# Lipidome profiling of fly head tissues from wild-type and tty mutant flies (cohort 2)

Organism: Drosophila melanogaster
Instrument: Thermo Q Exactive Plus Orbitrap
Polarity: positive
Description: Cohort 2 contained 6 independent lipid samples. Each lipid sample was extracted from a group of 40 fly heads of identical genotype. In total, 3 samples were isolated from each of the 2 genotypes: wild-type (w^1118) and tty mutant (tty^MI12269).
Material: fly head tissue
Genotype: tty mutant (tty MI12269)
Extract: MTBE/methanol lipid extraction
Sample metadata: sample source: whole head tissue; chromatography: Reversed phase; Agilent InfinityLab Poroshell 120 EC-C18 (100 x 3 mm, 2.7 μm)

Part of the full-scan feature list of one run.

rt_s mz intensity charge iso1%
801 735.472 1.5e5 - -
801 1137.800 1.4e5 - -
801 791.341 1.1e5 - -
801 797.586 1.1e5 - -
801 407.283 1.1e5 - -
802 862.553 4.9e5 - -
802 352.238 4.8e5 1 33
802 793.052 2.8e5 - -
802 771.526 2.8e5 - -
802 729.465 1.5e5 - -
802 865.527 1.4e5 - -
802 512.503 1.2e5 - -
802 806.341 1.1e5 - -
802 864.559 1.0e5 - -
802 763.310 7.7e5 1 31
802 768.043 3.7e5 2 152
802 707.569 2.4e5 - -
802 816.621 1.6e5 - -
802 643.297 1.6e5 - -
802 1152.743 1.2e5 - -
803 781.052 8.6e5 1 27
803 769.557 8.2e5 2 90
803 578.659 5.1e5 - -
803 724.571 4.9e5 - -
803 702.588 4.1e5 - -
803 521.417 3.2e5 1 35
803 816.573 3.1e5 1 68
803 667.642 2.7e5 - -
803 845.673 2.5e5 - -
803 859.688 2.5e5 1 57
803 731.585 2.0e5 - -
803 368.388 1.8e5 - -
803 771.064 1.6e5 - -
803 598.451 1.5e5 - -
803 505.424 1.4e5 - -
803 643.309 1.4e5 - -
803 783.019 1.4e5 - -
803 1159.329 1.4e5 1 88
803 863.624 1.1e5 - -
803 557.496 1.0e5 - -
